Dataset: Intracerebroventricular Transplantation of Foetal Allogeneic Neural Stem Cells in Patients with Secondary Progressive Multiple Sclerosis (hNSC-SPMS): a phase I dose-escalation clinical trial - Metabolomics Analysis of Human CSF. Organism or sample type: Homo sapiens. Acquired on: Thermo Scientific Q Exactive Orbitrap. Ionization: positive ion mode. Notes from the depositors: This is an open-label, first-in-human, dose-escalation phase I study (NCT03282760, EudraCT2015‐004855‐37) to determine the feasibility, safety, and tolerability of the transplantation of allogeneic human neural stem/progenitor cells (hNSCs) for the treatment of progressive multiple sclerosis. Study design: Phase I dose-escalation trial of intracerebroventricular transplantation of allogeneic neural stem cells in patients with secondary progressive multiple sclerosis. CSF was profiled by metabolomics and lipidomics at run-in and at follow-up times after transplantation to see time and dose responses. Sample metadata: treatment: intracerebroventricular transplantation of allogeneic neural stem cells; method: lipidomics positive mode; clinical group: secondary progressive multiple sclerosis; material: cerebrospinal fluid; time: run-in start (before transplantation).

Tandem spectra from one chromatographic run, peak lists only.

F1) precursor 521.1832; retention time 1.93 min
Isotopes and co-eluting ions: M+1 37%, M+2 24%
m/z 59.0613 intensité 100
m/z 73.0475 intensité 4
m/z 91.0580 intensité 20
m/z 167.0557 intensité 20
m/z 169.0536 intensité 4
m/z 223.0629 intensité 4
m/z 299.0621 intensité 19
m/z 300.0612 intensité 12
m/z 301.0600 intensité 23
m/z 346.9747 intensité 12

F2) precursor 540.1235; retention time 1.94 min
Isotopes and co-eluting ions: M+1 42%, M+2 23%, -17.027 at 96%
m/z 73.0476 intensité 19
m/z 91.0579 intensité 100
m/z 167.0549 intensité 17
m/z 223.0638 intensité 22
m/z 285.0102 intensité 16
m/z 288.0082 intensité 17
m/z 299.0611 intensité 18
m/z 357.0683 intensité 20
m/z 358.0690 intensité 23
m/z 418.9952 intensité 45

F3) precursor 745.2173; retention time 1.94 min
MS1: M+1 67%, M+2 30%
m/z 59.0613 intensité 100
m/z 145.0352 intensité 16
m/z 285.6999 intensité 16
m/z 305.0813 intensité 18
m/z 370.4112 intensité 19
m/z 509.1691 intensité 20
m/z 617.2891 intensité 19

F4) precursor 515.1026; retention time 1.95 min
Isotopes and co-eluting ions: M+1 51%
m/z 61.9962 intensité 100
m/z 73.1011 intensité 86
m/z 95.0342 intensité 96
m/z 201.9711 intensité 100

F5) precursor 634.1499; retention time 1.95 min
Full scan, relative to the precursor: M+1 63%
m/z 56.0830 intensité 91
m/z 91.0583 intensité 85
m/z 92.9868 intensité 95
m/z 133.0546 intensité 94
m/z 298.1029 intensité 100

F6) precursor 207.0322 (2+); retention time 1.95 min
m/z 72.7718 intensité 6
m/z 88.3702 intensité 7
m/z 98.6735 intensité 7
m/z 143.0360 intensité 11
m/z 162.3107 intensité 7
m/z 167.0556 intensité 22
m/z 204.4975 intensité 9
m/z 223.9228 intensité 7
m/z 225.0427 intensité 100
m/z 227.0218 intensité 18

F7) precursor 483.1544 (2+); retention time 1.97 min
m/z 73.0476 intensité 13
m/z 91.0580 intensité 100
m/z 92.0565 intensité 16
m/z 93.0549 intensité 20
m/z 167.0555 intensité 19
m/z 169.0530 intensité 12
m/z 302.0596 intensité 14
m/z 360.0308 intensité 17
m/z 361.0264 intensité 27
m/z 362.0265 intensité 67

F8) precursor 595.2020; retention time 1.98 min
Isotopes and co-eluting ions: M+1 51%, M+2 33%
m/z 59.0613 intensité 100
m/z 249.2629 intensité 2
m/z 253.7717 intensité 3
m/z 324.9933 intensité 3
m/z 386.7322 intensité 3

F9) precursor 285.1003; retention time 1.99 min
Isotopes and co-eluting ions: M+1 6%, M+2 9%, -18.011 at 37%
m/z 224.0644 intensité 3
m/z 225.0426 intensité 100
m/z 225.0617 intensité 47
m/z 226.0438 intensité 5
m/z 227.0212 intensité 15
m/z 227.0403 intensité 82
m/z 229.0008 intensité 5
m/z 229.0202 intensité 9
m/z 268.9778 intensité 4

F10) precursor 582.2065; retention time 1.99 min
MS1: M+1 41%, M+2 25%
m/z 52.0020 intensité 85
m/z 85.8674 intensité 91
m/z 131.8225 intensité 88
m/z 131.8343 intensité 86
m/z 187.1857 intensité 93
m/z 312.7313 intensité 92
m/z 393.2399 intensité 91
m/z 487.7854 intensité 91
m/z 502.2494 intensité 91
m/z 551.9066 intensité 100

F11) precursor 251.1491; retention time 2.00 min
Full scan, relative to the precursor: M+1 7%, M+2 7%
m/z 135.0807 intensité 3
m/z 149.0448 intensité 12
m/z 167.0555 intensité 100
m/z 169.0346 intensité 3
m/z 209.1026 intensité 20

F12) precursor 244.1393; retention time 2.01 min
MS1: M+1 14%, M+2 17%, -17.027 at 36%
m/z 101.0087 intensité 9
m/z 119.0192 intensité 100
m/z 137.0296 intensité 61
m/z 142.0350 intensité 64
m/z 160.0455 intensité 31
m/z 161.0434 intensité 3
m/z 161.0659 intensité 85
m/z 179.0764 intensité 71
m/z 184.0820 intensité 5
m/z 228.0402 intensité 5

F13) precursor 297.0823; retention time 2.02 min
m/z 73.0476 intensité 11
m/z 91.0580 intensité 19
m/z 225.0428 intensité 11
m/z 227.0226 intensité 3
m/z 237.0798 intensité 5
m/z 256.2622 intensité 3
m/z 265.0187 intensité 4
m/z 266.9990 intensité 18
m/z 281.0513 intensité 29
m/z 283.0304 intensité 100

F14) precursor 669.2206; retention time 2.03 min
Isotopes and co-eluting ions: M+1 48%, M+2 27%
m/z 59.0613 intensité 100

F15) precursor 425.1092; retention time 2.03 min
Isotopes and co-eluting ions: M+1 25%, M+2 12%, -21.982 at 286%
m/z 84.0403 intensité 42
m/z 99.0229 intensité 54
m/z 148.9384 intensité 51
m/z 383.7333 intensité 48
m/z 425.1096 intensité 100

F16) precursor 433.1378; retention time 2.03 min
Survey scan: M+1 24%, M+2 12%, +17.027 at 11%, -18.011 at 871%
m/z 73.0475 intensité 18
m/z 91.0579 intensité 100
m/z 93.0550 intensité 17
m/z 172.8037 intensité 13
m/z 270.1555 intensité 14
m/z 344.9742 intensité 27
m/z 346.9743 intensité 17
m/z 353.1112 intensité 14
m/z 359.0281 intensité 18
m/z 414.7200 intensité 17

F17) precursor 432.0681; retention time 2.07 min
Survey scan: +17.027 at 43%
m/z 73.0476 intensité 45
m/z 86.0593 intensité 25
m/z 91.0580 intensité 100
m/z 92.0570 intensité 29
m/z 345.9725 intensité 37
m/z 362.0251 intensité 46

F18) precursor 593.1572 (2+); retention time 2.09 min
m/z 73.0476 intensité 22
m/z 91.0580 intensité 100
m/z 111.7779 intensité 7
m/z 162.2955 intensité 7
m/z 167.0556 intensité 30
m/z 239.0952 intensité 31
m/z 285.0100 intensité 61
m/z 299.0617 intensité 25
m/z 344.9755 intensité 9
m/z 355.0694 intensité 44

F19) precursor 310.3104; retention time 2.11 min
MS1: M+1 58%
m/z 63.1761 intensité 96
m/z 80.7603 intensité 99
m/z 82.3914 intensité 87
m/z 106.9813 intensité 100
m/z 307.2774 intensité 100

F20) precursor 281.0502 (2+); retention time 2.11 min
m/z 91.0581 intensité 4
m/z 223.1106 intensité 2
m/z 239.0954 intensité 2
m/z 266.9986 intensité 6
m/z 281.0528 intensité 7
m/z 283.0300 intensité 26
m/z 299.0616 intensité 100

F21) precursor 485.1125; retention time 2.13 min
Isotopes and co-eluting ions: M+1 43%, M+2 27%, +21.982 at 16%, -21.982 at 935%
m/z 356.6666 intensité 24
m/z 375.9815 intensité 22
m/z 473.3123 intensité 28
m/z 485.1116 intensité 100

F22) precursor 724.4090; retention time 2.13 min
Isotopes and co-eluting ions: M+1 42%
m/z 88.1127 intensité 100
m/z 225.2314 intensité 11
m/z 549.9836 intensité 10
m/z 644.1913 intensité 11

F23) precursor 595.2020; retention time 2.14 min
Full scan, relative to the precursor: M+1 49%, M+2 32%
m/z 59.0613 intensité 100

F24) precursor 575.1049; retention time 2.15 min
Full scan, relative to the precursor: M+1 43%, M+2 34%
m/z 50.8047 intensité 63
m/z 56.7822 intensité 69
m/z 96.0243 intensité 75
m/z 107.7692 intensité 100
m/z 132.3425 intensité 78
m/z 133.7348 intensité 73
m/z 160.5011 intensité 77
m/z 166.7873 intensité 75
m/z 203.4805 intensité 90
m/z 474.6233 intensité 89

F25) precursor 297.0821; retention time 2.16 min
m/z 73.0475 intensité 8
m/z 91.0578 intensité 20
m/z 225.0430 intensité 15
m/z 227.0222 intensité 3
m/z 237.0783 intensité 3
m/z 256.2639 intensité 8
m/z 265.0202 intensité 6
m/z 266.9987 intensité 17
m/z 281.0509 intensité 26
m/z 283.0302 intensité 100

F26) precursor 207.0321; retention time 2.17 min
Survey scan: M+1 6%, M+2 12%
m/z 58.2618 intensité 100
m/z 86.6415 intensité 100
m/z 181.0133 intensité 94

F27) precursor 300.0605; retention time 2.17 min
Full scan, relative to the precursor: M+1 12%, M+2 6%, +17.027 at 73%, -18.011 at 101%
m/z 87.0736 intensité 2
m/z 135.1172 intensité 2
m/z 212.7984 intensité 3
m/z 217.2605 intensité 3
m/z 282.0513 intensité 5
m/z 284.0305 intensité 7
m/z 286.0303 intensité 4
m/z 300.0624 intensité 100

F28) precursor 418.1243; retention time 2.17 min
m/z 73.0476 intensité 17
m/z 91.0581 intensité 61
m/z 135.0807 intensité 26
m/z 191.1070 intensité 41
m/z 209.1197 intensité 16
m/z 284.9164 intensité 14
m/z 287.0058 intensité 16
m/z 288.0069 intensité 20
m/z 357.0653 intensité 27
m/z 358.0680 intensité 100

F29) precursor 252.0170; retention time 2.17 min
m/z 167.0553 intensité 41
m/z 168.0564 intensité 100
m/z 210.1027 intensité 42
m/z 229.0012 intensité 81
m/z 247.0132 intensité 71

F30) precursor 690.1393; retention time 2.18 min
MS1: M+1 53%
m/z 79.9116 intensité 53
m/z 91.0582 intensité 60
m/z 105.0867 intensité 62
m/z 125.0555 intensité 49
m/z 167.0556 intensité 100
m/z 344.2635 intensité 56
m/z 515.5907 intensité 61
m/z 534.9671 intensité 91

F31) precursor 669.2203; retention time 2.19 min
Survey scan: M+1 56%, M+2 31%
m/z 59.0613 intensité 100
m/z 62.3661 intensité 2
m/z 101.5168 intensité 3
m/z 110.7771 intensité 3
m/z 117.0779 intensité 2
m/z 147.7674 intensité 4
m/z 150.1706 intensité 2
m/z 217.7095 intensité 3
m/z 239.6735 intensité 3
m/z 248.4923 intensité 3

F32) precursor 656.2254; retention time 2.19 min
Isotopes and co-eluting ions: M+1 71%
m/z 73.0475 intensité 24
m/z 91.0579 intensité 100
m/z 93.1032 intensité 16
m/z 167.0552 intensité 40
m/z 168.0571 intensité 21
m/z 351.8239 intensité 18
m/z 621.7114 intensité 20

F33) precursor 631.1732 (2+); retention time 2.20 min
m/z 73.0476 intensité 21
m/z 91.0580 intensité 100
m/z 92.0565 intensité 10
m/z 167.0555 intensité 21
m/z 223.0632 intensité 5
m/z 224.0642 intensité 5
m/z 356.0701 intensité 7
m/z 357.0669 intensité 7
m/z 358.0680 intensité 10
m/z 419.9957 intensité 6

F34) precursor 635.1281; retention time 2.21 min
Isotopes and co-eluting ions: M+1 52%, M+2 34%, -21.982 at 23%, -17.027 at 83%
m/z 54.8928 intensité 9
m/z 57.0456 intensité 9
m/z 58.9531 intensité 8
m/z 91.0577 intensité 28
m/z 104.1132 intensité 12
m/z 395.2192 intensité 14
m/z 635.1303 intensité 100

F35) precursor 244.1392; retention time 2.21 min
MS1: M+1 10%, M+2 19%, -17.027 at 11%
m/z 101.0091 intensité 9
m/z 119.0192 intensité 100
m/z 137.0296 intensité 60
m/z 142.0350 intensité 68
m/z 160.0456 intensité 30
m/z 161.0660 intensité 99
m/z 179.0763 intensité 85
m/z 184.0818 intensité 4
m/z 202.0919 intensité 3
m/z 228.0414 intensité 5

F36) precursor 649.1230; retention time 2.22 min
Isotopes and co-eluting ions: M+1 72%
m/z 59.9540 intensité 63
m/z 71.8864 intensité 74
m/z 104.0718 intensité 82
m/z 123.0806 intensité 81
m/z 139.0904 intensité 78
m/z 288.7579 intensité 100
m/z 297.0997 intensité 92

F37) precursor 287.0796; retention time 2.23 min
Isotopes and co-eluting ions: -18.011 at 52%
m/z 55.0763 intensité 7
m/z 138.1266 intensité 9
m/z 162.0959 intensité 9
m/z 227.0217 intensité 100
m/z 227.0413 intensité 39
m/z 229.0013 intensité 38
m/z 247.0112 intensité 24

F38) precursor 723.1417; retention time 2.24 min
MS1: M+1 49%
m/z 57.8922 intensité 72
m/z 122.1602 intensité 74
m/z 140.9224 intensité 77
m/z 178.8068 intensité 78
m/z 197.8853 intensité 75
m/z 475.1428 intensité 89
m/z 475.3756 intensité 100

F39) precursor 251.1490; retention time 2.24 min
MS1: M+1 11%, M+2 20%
m/z 56.9136 intensité 5
m/z 89.1134 intensité 4
m/z 135.0804 intensité 11
m/z 149.0231 intensité 8
m/z 149.0444 intensité 10
m/z 167.0555 intensité 100
m/z 209.1029 intensité 24

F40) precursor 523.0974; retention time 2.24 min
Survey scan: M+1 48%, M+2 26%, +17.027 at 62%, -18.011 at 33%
m/z 73.0477 intensité 18
m/z 91.0580 intensité 100
m/z 167.0555 intensité 33
m/z 225.0427 intensité 9
m/z 299.0615 intensité 8
m/z 342.9970 intensité 7
m/z 344.9769 intensité 13
m/z 359.0287 intensité 50
m/z 400.9843 intensité 6
m/z 418.9952 intensité 19

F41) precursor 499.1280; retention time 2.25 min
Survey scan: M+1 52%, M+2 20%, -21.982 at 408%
m/z 180.1223 intensité 23
m/z 239.0231 intensité 23
m/z 267.2162 intensité 22
m/z 499.1283 intensité 100

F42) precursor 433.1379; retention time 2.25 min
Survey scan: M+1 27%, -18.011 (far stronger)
m/z 73.0478 intensité 23
m/z 91.0580 intensité 100
m/z 106.9997 intensité 14
m/z 111.0073 intensité 15
m/z 171.9123 intensité 16
m/z 257.1581 intensité 16
m/z 260.8921 intensité 14
m/z 344.9762 intensité 39
m/z 359.0294 intensité 31

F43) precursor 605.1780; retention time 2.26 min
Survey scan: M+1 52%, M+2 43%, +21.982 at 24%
m/z 52.9094 intensité 67
m/z 107.8475 intensité 66
m/z 180.1754 intensité 79
m/z 245.3096 intensité 67
m/z 377.4103 intensité 73
m/z 546.2197 intensité 100

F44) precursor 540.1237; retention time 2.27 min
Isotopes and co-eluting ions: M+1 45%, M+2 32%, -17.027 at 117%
m/z 73.0476 intensité 18
m/z 91.0580 intensité 100
m/z 167.0554 intensité 12
m/z 223.0639 intensité 23
m/z 225.0428 intensité 16
m/z 286.0087 intensité 9
m/z 299.0614 intensité 17
m/z 358.0666 intensité 17
m/z 418.9957 intensité 77
m/z 489.0564 intensité 14

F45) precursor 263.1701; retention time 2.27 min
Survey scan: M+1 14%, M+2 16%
m/z 101.0088 intensité 10
m/z 119.0193 intensité 100
m/z 121.9359 intensité 5
m/z 137.0295 intensité 59
m/z 143.0554 intensité 7
m/z 161.0408 intensité 11
m/z 161.0659 intensité 97
m/z 179.0764 intensité 82
m/z 212.0527 intensité 4

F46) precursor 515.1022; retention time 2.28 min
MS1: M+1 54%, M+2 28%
m/z 156.0305 intensité 92
m/z 158.0038 intensité 84
m/z 308.6868 intensité 89
m/z 327.1650 intensité 92
m/z 377.8021 intensité 100

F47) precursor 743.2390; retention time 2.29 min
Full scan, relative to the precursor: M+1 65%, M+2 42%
m/z 59.0613 intensité 100
m/z 75.0481 intensité 3
m/z 219.1326 intensité 2
m/z 567.4823 intensité 2

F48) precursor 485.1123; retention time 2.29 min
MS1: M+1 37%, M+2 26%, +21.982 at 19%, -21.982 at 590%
m/z 57.8511 intensité 20
m/z 91.0576 intensité 25
m/z 96.1939 intensité 21
m/z 135.0797 intensité 23
m/z 203.4062 intensité 25
m/z 312.4238 intensité 23
m/z 485.1150 intensité 100

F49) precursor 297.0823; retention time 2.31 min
m/z 73.0479 intensité 7
m/z 91.0581 intensité 31
m/z 225.0426 intensité 16
m/z 237.0790 intensité 33
m/z 251.0061 intensité 4
m/z 256.2638 intensité 19
m/z 265.0195 intensité 8
m/z 266.9992 intensité 21
m/z 281.0509 intensité 29
m/z 283.0300 intensité 100

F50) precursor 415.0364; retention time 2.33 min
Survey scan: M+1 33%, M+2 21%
m/z 73.0476 intensité 23
m/z 91.0580 intensité 100
m/z 119.0858 intensité 5
m/z 285.0097 intensité 17
m/z 303.0208 intensité 3
m/z 326.9666 intensité 4
m/z 344.9764 intensité 62
m/z 355.0701 intensité 31
m/z 373.0797 intensité 3
m/z 415.0370 intensité 14

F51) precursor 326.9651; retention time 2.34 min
m/z 70.9329 intensité 36
m/z 76.0439 intensité 38
m/z 137.9650 intensité 47
m/z 225.0422 intensité 100
m/z 268.9788 intensité 71

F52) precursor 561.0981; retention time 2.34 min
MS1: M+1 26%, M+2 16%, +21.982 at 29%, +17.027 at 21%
m/z 57.9881 intensité 63
m/z 80.0665 intensité 80
m/z 117.1249 intensité 77
m/z 208.8507 intensité 93
m/z 447.0469 intensité 100

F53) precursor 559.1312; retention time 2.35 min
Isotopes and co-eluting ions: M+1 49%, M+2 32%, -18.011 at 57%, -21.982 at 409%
m/z 56.9911 intensité 14
m/z 121.8324 intensité 15
m/z 188.0102 intensité 16
m/z 194.9382 intensité 17
m/z 239.2622 intensité 17
m/z 339.2652 intensité 16
m/z 559.1332 intensité 100

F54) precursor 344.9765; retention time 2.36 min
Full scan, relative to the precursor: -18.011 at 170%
m/z 86.9792 intensité 30
m/z 98.1325 intensité 33
m/z 170.8535 intensité 36
m/z 261.0306 intensité 94
m/z 268.9799 intensité 74
m/z 284.2947 intensité 43
m/z 285.0082 intensité 56
m/z 344.9777 intensité 100

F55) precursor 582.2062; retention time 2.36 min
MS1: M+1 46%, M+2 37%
m/z 94.0553 intensité 100
m/z 125.8724 intensité 75
m/z 130.9414 intensité 72
m/z 336.7031 intensité 83

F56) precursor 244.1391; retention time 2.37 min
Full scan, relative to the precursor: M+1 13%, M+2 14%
m/z 101.0090 intensité 9
m/z 119.0191 intensité 93
m/z 137.0296 intensité 76
m/z 142.0349 intensité 75
m/z 160.0455 intensité 37
m/z 161.0659 intensité 100
m/z 179.0763 intensité 77
m/z 184.0819 intensité 6
m/z 226.0621 intensité 4
m/z 228.0412 intensité 14

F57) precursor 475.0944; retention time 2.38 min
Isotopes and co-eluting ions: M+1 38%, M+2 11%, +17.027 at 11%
m/z 73.0476 intensité 26
m/z 73.8868 intensité 12
m/z 83.1104 intensité 12
m/z 91.0581 intensité 100
m/z 115.8633 intensité 12
m/z 173.9419 intensité 15
m/z 326.1504 intensité 16
m/z 344.9770 intensité 78
m/z 370.8424 intensité 16
m/z 415.0370 intensité 93

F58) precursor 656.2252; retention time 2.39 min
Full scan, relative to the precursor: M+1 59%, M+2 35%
m/z 58.0657 intensité 48
m/z 68.0009 intensité 43
m/z 91.0578 intensité 100
m/z 208.0674 intensité 54
m/z 278.2758 intensité 62

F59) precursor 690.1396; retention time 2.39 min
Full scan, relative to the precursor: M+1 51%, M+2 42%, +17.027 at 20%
m/z 91.0580 intensité 62
m/z 115.0223 intensité 13
m/z 167.0556 intensité 66
m/z 239.0938 intensité 14
m/z 424.0404 intensité 15
m/z 460.9477 intensité 21
m/z 478.9592 intensité 23
m/z 534.9684 intensité 100
m/z 552.9820 intensité 24
m/z 563.1841 intensité 13

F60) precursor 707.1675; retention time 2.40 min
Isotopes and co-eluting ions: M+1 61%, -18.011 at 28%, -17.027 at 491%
m/z 104.0829 intensité 89
m/z 172.1381 intensité 95
m/z 193.0097 intensité 93
m/z 343.2878 intensité 100
m/z 539.2208 intensité 93

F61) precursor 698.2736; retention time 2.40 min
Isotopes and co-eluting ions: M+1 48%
m/z 70.9845 intensité 82
m/z 88.1121 intensité 95
m/z 188.9596 intensité 97
m/z 234.9111 intensité 97
m/z 302.7503 intensité 100

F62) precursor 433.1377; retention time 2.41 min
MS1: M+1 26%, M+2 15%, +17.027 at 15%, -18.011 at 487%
m/z 73.0476 intensité 22
m/z 91.0581 intensité 100
m/z 183.0307 intensité 11
m/z 343.0007 intensité 16
m/z 344.9781 intensité 19
m/z 359.0275 intensité 29

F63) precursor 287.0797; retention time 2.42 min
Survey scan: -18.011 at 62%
m/z 90.8991 intensité 21
m/z 137.1413 intensité 23
m/z 227.0218 intensité 100
m/z 227.0406 intensité 62
m/z 229.0008 intensité 52
m/z 247.0115 intensité 25
m/z 268.9763 intensité 21

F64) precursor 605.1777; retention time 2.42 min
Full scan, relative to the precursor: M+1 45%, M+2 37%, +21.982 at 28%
m/z 56.0556 intensité 69
m/z 67.9468 intensité 71
m/z 188.8044 intensité 82
m/z 394.2945 intensité 100

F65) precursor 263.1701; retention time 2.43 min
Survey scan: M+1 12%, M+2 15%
m/z 101.0089 intensité 7
m/z 119.0191 intensité 100
m/z 132.8580 intensité 4
m/z 137.0295 intensité 56
m/z 144.8869 intensité 4
m/z 161.0410 intensité 10
m/z 161.0659 intensité 88
m/z 179.0518 intensité 6
m/z 179.0763 intensité 73
m/z 203.1131 intensité 4

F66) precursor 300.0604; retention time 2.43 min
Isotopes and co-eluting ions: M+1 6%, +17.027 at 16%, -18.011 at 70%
m/z 53.5365 intensité 10
m/z 60.6722 intensité 9
m/z 79.9066 intensité 10
m/z 83.7719 intensité 11
m/z 87.7246 intensité 12
m/z 106.6525 intensité 11
m/z 192.2739 intensité 10
m/z 224.8914 intensité 13
m/z 300.0623 intensité 100

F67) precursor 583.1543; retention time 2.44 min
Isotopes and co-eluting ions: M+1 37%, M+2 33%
m/z 73.0477 intensité 18
m/z 91.0580 intensité 100
m/z 301.2417 intensité 15
m/z 489.8680 intensité 17
m/z 530.3560 intensité 18
m/z 537.7598 intensité 20

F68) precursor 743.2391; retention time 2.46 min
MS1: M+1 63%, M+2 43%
m/z 59.0613 intensité 100
m/z 175.8720 intensité 2
m/z 247.0490 intensité 2

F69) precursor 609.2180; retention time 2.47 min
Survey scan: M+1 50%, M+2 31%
m/z 59.0613 intensité 100
m/z 83.0335 intensité 3
m/z 84.9251 intensité 3
m/z 86.1040 intensité 4
m/z 190.1944 intensité 3
m/z 194.2168 intensité 4
m/z 209.9962 intensité 3
m/z 238.7509 intensité 4
m/z 289.1154 intensité 4
m/z 537.1595 intensité 4

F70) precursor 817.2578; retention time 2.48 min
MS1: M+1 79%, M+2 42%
m/z 59.0612 intensité 100
m/z 128.1579 intensité 18
m/z 403.3692 intensité 15
m/z 701.9555 intensité 17

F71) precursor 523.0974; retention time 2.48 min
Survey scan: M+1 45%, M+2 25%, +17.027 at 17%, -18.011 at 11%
m/z 72.0334 intensité 5
m/z 73.0475 intensité 24
m/z 91.0579 intensité 100
m/z 167.0554 intensité 22
m/z 301.0575 intensité 13
m/z 306.0548 intensité 6
m/z 314.9165 intensité 5
m/z 345.0920 intensité 6
m/z 359.0266 intensité 25
m/z 450.2236 intensité 6

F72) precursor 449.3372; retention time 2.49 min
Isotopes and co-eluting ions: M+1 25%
m/z 59.0613 intensité 100
m/z 79.0344 intensité 9
m/z 91.0578 intensité 41
m/z 151.9260 intensité 13
m/z 192.8926 intensité 10
m/z 267.0591 intensité 12

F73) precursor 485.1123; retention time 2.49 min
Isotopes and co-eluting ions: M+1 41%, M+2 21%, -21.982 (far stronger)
m/z 71.0061 intensité 37
m/z 155.1995 intensité 47
m/z 209.1174 intensité 64
m/z 287.0840 intensité 51
m/z 485.1108 intensité 100

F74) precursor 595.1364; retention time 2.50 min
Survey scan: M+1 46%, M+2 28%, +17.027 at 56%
m/z 59.0612 intensité 21
m/z 73.0476 intensité 17
m/z 91.0580 intensité 100
m/z 138.8385 intensité 6
m/z 167.0554 intensité 47
m/z 274.0818 intensité 6
m/z 418.9926 intensité 13
m/z 471.6779 intensité 6

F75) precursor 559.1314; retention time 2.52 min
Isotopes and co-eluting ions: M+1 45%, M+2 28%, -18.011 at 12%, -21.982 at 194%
m/z 59.1560 intensité 24
m/z 78.1927 intensité 28
m/z 121.1460 intensité 33
m/z 133.4439 intensité 32
m/z 196.3453 intensité 35
m/z 299.1883 intensité 38
m/z 361.5079 intensité 38
m/z 559.1276 intensité 100

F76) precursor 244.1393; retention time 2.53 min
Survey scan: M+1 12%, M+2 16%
m/z 101.0090 intensité 9
m/z 119.0192 intensité 100
m/z 124.0241 intensité 4
m/z 137.0295 intensité 76
m/z 142.0350 intensité 68
m/z 160.0455 intensité 34
m/z 161.0659 intensité 91
m/z 179.0529 intensité 4
m/z 179.0764 intensité 85
m/z 184.0821 intensité 7

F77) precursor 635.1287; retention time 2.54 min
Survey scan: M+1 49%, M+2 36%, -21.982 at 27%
m/z 75.0441 intensité 20
m/z 91.0579 intensité 43
m/z 92.0504 intensité 21
m/z 159.0568 intensité 22
m/z 200.9350 intensité 26
m/z 236.8483 intensité 24
m/z 273.2526 intensité 25
m/z 310.3340 intensité 25
m/z 516.0192 intensité 28
m/z 635.1288 intensité 100

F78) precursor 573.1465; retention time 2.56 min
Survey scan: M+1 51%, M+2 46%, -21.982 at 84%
m/z 52.9656 intensité 64
m/z 55.9456 intensité 68
m/z 95.0942 intensité 68
m/z 114.1448 intensité 83
m/z 146.8952 intensité 72
m/z 219.1368 intensité 81
m/z 256.2936 intensité 84
m/z 270.1688 intensité 90
m/z 558.5645 intensité 100

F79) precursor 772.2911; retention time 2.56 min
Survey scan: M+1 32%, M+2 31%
m/z 88.1127 intensité 79
m/z 144.0388 intensité 91
m/z 255.9771 intensité 100
m/z 381.1464 intensité 76
m/z 425.2579 intensité 77
m/z 453.0376 intensité 84
m/z 471.5091 intensité 82
m/z 572.8411 intensité 95
m/z 658.2798 intensité 76

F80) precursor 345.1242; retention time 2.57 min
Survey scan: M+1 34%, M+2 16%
m/z 83.0142 intensité 14
m/z 104.9926 intensité 21
m/z 150.9165 intensité 18
m/z 181.1085 intensité 17
m/z 241.1277 intensité 24
m/z 261.0307 intensité 100
m/z 262.9826 intensité 20
m/z 277.9254 intensité 18

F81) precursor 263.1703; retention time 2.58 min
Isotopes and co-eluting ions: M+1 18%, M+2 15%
m/z 101.0090 intensité 6
m/z 104.9929 intensité 4
m/z 119.0191 intensité 100
m/z 137.0295 intensité 65
m/z 161.0411 intensité 16
m/z 161.0658 intensité 100
m/z 179.0529 intensité 7
m/z 179.0763 intensité 87
m/z 185.9251 intensité 4
m/z 203.1130 intensité 6

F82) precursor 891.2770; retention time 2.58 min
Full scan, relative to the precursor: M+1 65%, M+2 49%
m/z 63.0482 intensité 89
m/z 66.9108 intensité 78
m/z 80.0441 intensité 77
m/z 94.0439 intensité 87
m/z 769.4874 intensité 100

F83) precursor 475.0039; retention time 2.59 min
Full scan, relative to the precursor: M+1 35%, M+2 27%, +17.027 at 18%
m/z 91.0582 intensité 100
m/z 344.9768 intensité 22
m/z 454.3582 intensité 19
m/z 457.3901 intensité 22

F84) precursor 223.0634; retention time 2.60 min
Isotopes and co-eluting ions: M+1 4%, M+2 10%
m/z 94.8937 intensité 6
m/z 105.0116 intensité 7
m/z 207.0322 intensité 12
m/z 223.0636 intensité 100

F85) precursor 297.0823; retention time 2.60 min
m/z 73.0478 intensité 10
m/z 91.0580 intensité 27
m/z 211.0863 intensité 7
m/z 223.0984 intensité 7
m/z 225.0440 intensité 14
m/z 256.2636 intensité 25
m/z 267.0000 intensité 14
m/z 281.0510 intensité 34
m/z 283.0301 intensité 100

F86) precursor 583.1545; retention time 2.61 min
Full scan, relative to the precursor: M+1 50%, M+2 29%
m/z 91.0579 intensité 100
m/z 112.1214 intensité 20
m/z 140.0896 intensité 19
m/z 146.1280 intensité 19
m/z 153.9259 intensité 19
m/z 216.0945 intensité 19
m/z 300.2440 intensité 21
m/z 320.6640 intensité 19

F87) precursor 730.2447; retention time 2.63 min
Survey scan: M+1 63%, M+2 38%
m/z 59.0611 intensité 100
m/z 60.8550 intensité 67
m/z 85.9036 intensité 59
m/z 99.2350 intensité 66
m/z 108.7715 intensité 84
m/z 109.2054 intensité 72
m/z 180.3469 intensité 80
m/z 363.6957 intensité 74

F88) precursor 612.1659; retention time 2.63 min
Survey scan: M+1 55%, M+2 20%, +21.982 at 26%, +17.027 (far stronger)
m/z 56.1826 intensité 59
m/z 63.6760 intensité 63
m/z 80.6940 intensité 62
m/z 91.0579 intensité 100
m/z 109.5293 intensité 67
m/z 114.3639 intensité 77
m/z 135.9734 intensité 69
m/z 146.6612 intensité 81
m/z 161.4678 intensité 71
m/z 196.2389 intensité 69

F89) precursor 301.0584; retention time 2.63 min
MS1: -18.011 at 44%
m/z 50.0294 intensité 52
m/z 58.0145 intensité 51
m/z 129.0233 intensité 64
m/z 223.0648 intensité 92
m/z 225.0429 intensité 97
m/z 291.7309 intensité 85
m/z 301.0588 intensité 100

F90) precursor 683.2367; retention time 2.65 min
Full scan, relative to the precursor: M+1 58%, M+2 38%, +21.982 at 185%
m/z 59.0613 intensité 100
m/z 79.0331 intensité 4
m/z 205.1992 intensité 5
m/z 229.8970 intensité 5
m/z 274.0387 intensité 5
m/z 546.6951 intensité 4

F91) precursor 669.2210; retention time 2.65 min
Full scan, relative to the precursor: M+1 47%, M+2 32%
m/z 55.0616 intensité 11
m/z 59.0613 intensité 100
m/z 82.9781 intensité 14
m/z 91.0579 intensité 40
m/z 127.9032 intensité 13
m/z 145.8383 intensité 13
m/z 167.0553 intensité 43
m/z 184.2366 intensité 13
m/z 234.8250 intensité 14
m/z 421.8040 intensité 13

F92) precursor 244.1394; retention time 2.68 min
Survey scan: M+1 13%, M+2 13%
m/z 101.0090 intensité 6
m/z 119.0191 intensité 100
m/z 124.0246 intensité 3
m/z 137.0295 intensité 63
m/z 142.0350 intensité 61
m/z 160.0453 intensité 31
m/z 161.0659 intensité 83
m/z 179.0763 intensité 70
m/z 184.0814 intensité 6
m/z 202.0934 intensité 2

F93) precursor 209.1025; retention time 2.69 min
m/z 107.0493 intensité 3
m/z 135.0804 intensité 69
m/z 149.0234 intensité 90
m/z 149.0448 intensité 7
m/z 167.0338 intensité 3
m/z 167.0554 intensité 100
m/z 169.0345 intensité 5
m/z 209.1014 intensité 9

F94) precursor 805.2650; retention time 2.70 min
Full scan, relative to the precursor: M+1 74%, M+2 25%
m/z 58.9403 intensité 62
m/z 126.8829 intensité 81
m/z 128.1053 intensité 81
m/z 565.9939 intensité 86
m/z 797.5584 intensité 100

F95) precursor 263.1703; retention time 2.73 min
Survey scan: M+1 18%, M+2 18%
m/z 101.0090 intensité 9
m/z 104.9929 intensité 6
m/z 114.1000 intensité 3
m/z 119.0192 intensité 100
m/z 137.0296 intensité 53
m/z 143.0556 intensité 4
m/z 161.0407 intensité 11
m/z 161.0658 intensité 98
m/z 179.0525 intensité 7
m/z 179.0763 intensité 79

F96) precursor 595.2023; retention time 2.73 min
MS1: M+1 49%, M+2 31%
m/z 59.0612 intensité 100
m/z 91.0579 intensité 39
m/z 118.9803 intensité 33
m/z 360.9199 intensité 34

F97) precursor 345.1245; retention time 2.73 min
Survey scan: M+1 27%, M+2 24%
m/z 104.9926 intensité 23
m/z 214.2536 intensité 22
m/z 261.0309 intensité 100
m/z 309.7983 intensité 26

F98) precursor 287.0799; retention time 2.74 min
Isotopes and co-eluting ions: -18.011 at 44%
m/z 85.0726 intensité 61
m/z 116.0934 intensité 71
m/z 227.0226 intensité 100
m/z 255.1754 intensité 79

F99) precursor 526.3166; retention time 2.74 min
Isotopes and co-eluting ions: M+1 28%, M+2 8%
m/z 62.0832 intensité 75
m/z 77.9360 intensité 96
m/z 89.0597 intensité 95
m/z 136.0367 intensité 93
m/z 218.9521 intensité 84
m/z 398.1509 intensité 100
m/z 446.1242 intensité 95

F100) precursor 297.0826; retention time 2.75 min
m/z 73.0476 intensité 8
m/z 91.0580 intensité 20
m/z 96.0753 intensité 7
m/z 106.0665 intensité 5
m/z 225.0437 intensité 12
m/z 256.2639 intensité 29
m/z 266.9985 intensité 16
m/z 281.0500 intensité 33
m/z 283.0303 intensité 100
